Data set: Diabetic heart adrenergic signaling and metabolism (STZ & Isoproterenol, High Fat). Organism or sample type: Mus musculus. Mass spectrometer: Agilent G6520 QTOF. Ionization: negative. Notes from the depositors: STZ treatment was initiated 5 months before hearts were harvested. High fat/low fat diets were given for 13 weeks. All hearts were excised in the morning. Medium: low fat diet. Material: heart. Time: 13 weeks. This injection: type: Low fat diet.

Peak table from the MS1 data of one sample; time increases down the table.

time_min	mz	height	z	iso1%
31.10	745.513	8.3e2	-	-
31.14	760.543	7.8e2	-	-
31.19	758.553	3.7e3	-	-
31.19	198.948	1.1e3	-	-
31.19	259.916	8.3e2	-	-
31.20	769.517	1.4e3	-	-
31.20	866.560	1.0e3	-	-
31.24	744.538	1.6e3	-	-
31.24	430.965	8.1e2	-	-
31.27	208.065	8.0e2	-	-
31.29	823.559	9.4e2	-	-
31.29	815.529	8.9e2	-	-
31.29	733.502	8.5e2	-	-
31.32	770.519	1.2e3	-	-
31.35	120.034	8.0e2	-	-
31.35	312.900	7.8e2	-	-
31.37	303.225	8.5e2	-	-
31.37	778.525	7.9e2	-	-
31.38	673.467	3.5e3	1	44
31.40	733.496	9.6e2	-	-
31.42	863.546	3.4e3	-	-
31.43	823.541	1.0e3	-	-
31.43	778.534	8.6e2	-	-
31.43	745.503	8.5e2	-	-
31.43	802.552	8.1e2	-	-
31.48	732.497	2.0e3	-	-
31.48	600.221	1.2e3	-	-
31.48	854.536	8.9e2	-	-
31.48	232.914	8.5e2	-	-
31.50	1025.340	1.3e3	-	-
31.53	768.517	2.7e3	-	-
31.53	519.104	8.6e2	-	-
31.55	232.995	7.9e2	-	-
31.55	422.221	7.8e2	-	-
31.60	700.489	3.0e3	1	39
31.60	797.532	2.1e3	-	-
31.60	253.211	7.9e2	-	-
31.62	1024.342	1.3e3	-	-
31.63	839.541	1.2e3	-	-
31.63	866.555	1.0e3	-	-
31.67	1026.340	7.8e2	-	-
31.68	391.275	9.2e2	-	-
31.70	755.468	1.1e3	-	-
31.70	830.473	9.5e2	-	-
31.70	658.556	9.5e2	-	-
31.70	380.963	7.9e2	-	-
31.72	682.574	9.4e2	-	-
31.72	110.997	7.7e2	-	-
31.75	1023.339	1.5e3	1	81
31.75	592.852	9.2e2	-	-
31.75	275.101	9.1e2	-	-
31.77	233.037	1.1e3	-	-
31.78	728.510	1.6e3	-	-
31.82	593.359	8.3e2	-	-
31.83	759.554	2.1e3	-	-
31.83	592.552	1.3e3	-	-
31.87	848.559	1.2e3	-	-
31.88	593.357	9.2e2	-	-
31.92	519.097	8.8e2	1	51
31.92	777.520	8.3e2	-	-
31.93	892.577	1.1e3	-	-
31.95	327.225	1.5e3	-	-
31.95	248.967	1.4e3	-	-
31.97	208.065	9.4e2	-	-
31.97	177.039	7.8e2	-	-
32.00	745.505	8.1e2	-	-
32.01	211.075	1.8e3	-	-
32.01	465.117	1.4e3	-	-
32.05	767.511	8.9e2	-	-
32.05	745.494	8.9e2	-	-
32.06	804.459	1.8e3	-	-
32.08	711.925	8.3e2	-	-
32.10	767.520	1.1e3	-	-
32.10	253.211	9.4e2	-	-
32.11	479.166	1.0e3	-	-
32.11	592.853	9.5e2	-	-
32.15	830.475	1.5e3	-	-
32.16	695.448	1.3e3	-	-
32.16	866.547	8.4e2	-	-
32.18	805.469	1.1e3	-	-
32.20	873.576	8.4e2	-	-
32.21	289.049	1.2e3	-	-
32.21	778.524	9.4e2	-	-
32.23	798.526	7.9e2	-	-
32.26	247.041	1.3e3	-	-
32.26	670.558	1.3e3	-	-
32.26	762.498	8.6e2	-	-
32.26	263.002	7.8e2	-	-
32.26	271.093	7.8e2	-	-
32.28	233.039	1.0e3	-	-
32.30	257.918	1.0e3	-	-
32.30	892.583	8.0e2	-	-
32.31	280.230	1.5e3	-	-
32.31	816.530	8.6e2	-	-
32.31	873.581	8.6e2	-	-
32.35	831.486	7.7e2	-	-
32.36	247.044	1.0e3	-	-
32.40	93.032	1.5e3	-	-
32.41	804.462	1.8e3	-	-
32.41	701.485	9.6e2	-	-
32.43	838.540	3.4e3	1	57
32.45	798.514	9.3e2	-	-
32.46	885.532	1.9e3	-	-
32.46	112.049	1.1e3	-	-
32.46	767.514	9.3e2	-	-
32.46	854.544	7.8e2	-	-
32.48	116.959	1.2e3	-	-
32.50	465.119	1.3e3	-	-
32.50	816.540	8.5e2	1	51
32.51	285.093	1.3e3	-	-
32.51	724.487	7.8e2	-	-
32.53	620.585	1.0e3	1	51
32.53	632.583	8.7e2	-	-
32.56	141.013	9.0e2	-	-
32.58	886.534	1.2e3	-	-
32.60	716.499	1.0e3	-	-
32.60	593.354	8.5e2	-	-
32.61	793.558	1.4e3	-	-
32.61	247.040	1.0e3	-	-
32.63	848.565	1.5e3	-	-
32.63	831.480	9.0e2	1	71
32.63	684.588	8.6e2	1	47
32.64	592.854	9.5e2	-	-
32.64	177.041	7.8e2	-	-
32.66	726.513	1.6e3	-	-
32.68	479.166	8.9e2	-	-
32.69	407.148	1.2e3	-	-
32.71	592.555	1.4e3	-	-
32.71	282.245	1.2e3	-	-
32.73	257.920	7.8e2	-	-
32.74	600.223	1.4e3	-	-
32.76	841.559	1.1e3	-	-
32.76	208.066	1.1e3	-	-
32.78	745.489	1.0e3	-	-
32.79	715.497	3.8e3	1	30
32.81	778.526	1.6e3	-	-
32.83	840.554	2.1e3	-	-
32.86	465.117	1.3e3	-	-
32.86	728.516	1.2e3	-	-
32.86	289.052	1.1e3	-	-
32.88	755.475	1.2e3	-	-
32.89	233.041	9.3e2	-	-
32.91	895.597	9.5e2	-	-
32.93	809.566	1.3e3	-	-
32.93	275.102	8.0e2	-	-
32.93	263.000	7.9e2	-	-
32.94	732.484	1.1e3	-	-
32.94	816.541	1.1e3	-	-
32.94	781.493	1.0e3	-	-
32.94	779.536	8.9e2	-	-
32.96	777.512	2.8e3	-	-
32.98	808.564	2.8e3	-	-
32.98	793.545	9.4e2	-	-
32.99	745.473	1.1e3	-	-
33.06	802.539	1.1e3	-	-
33.08	136.933	9.6e2	-	-
33.08	862.544	7.8e2	-	-
33.11	232.920	1.0e3	-	-
33.11	198.949	9.2e2	-	-
33.11	769.529	8.1e2	-	-
33.13	873.581	1.2e3	-	-
33.13	284.261	9.2e2	-	-
33.14	834.518	8.6e2	-	-
33.16	742.515	1.5e3	-	-
33.19	593.356	8.5e2	-	-
33.21	284.259	7.9e2	-	-
33.24	592.854	8.3e2	-	-
33.29	465.118	1.3e3	-	-
33.29	177.037	8.9e2	-	-
33.31	198.951	9.3e2	-	-
33.31	754.519	8.5e2	-	-
33.34	280.230	1.7e3	-	-
33.34	275.100	9.0e2	-	-
33.34	781.480	8.7e2	-	-
33.39	759.526	8.2e2	-	-
33.41	842.546	9.2e2	-	-
33.41	284.263	8.6e2	-	-
33.42	866.539	1.0e3	-	-
33.42	771.540	8.5e2	-	-
33.42	841.547	8.2e2	-	-
33.44	862.536	8.0e2	-	-
33.44	479.164	7.9e2	-	-
33.44	249.031	7.8e2	-	-
33.46	751.515	1.3e3	-	-
33.46	781.479	8.4e2	1	70
33.46	636.195	7.8e2	-	-
33.47	407.150	8.7e2	-	-
33.47	867.551	7.8e2	-	-
33.52	592.852	8.3e2	-	-
33.54	866.548	1.2e3	-	-
33.56	849.573	1.1e3	-	-
33.56	873.588	1.0e3	-	-
33.57	247.040	1.5e3	-	-
33.57	684.577	1.2e3	-	-
33.57	771.551	9.8e2	-	-
33.59	271.094	1.0e3	-	-
33.59	233.038	9.8e2	-	-
33.61	758.518	1.2e3	-	-
33.61	257.916	8.4e2	-	-
33.64	770.551	1.9e3	-	-
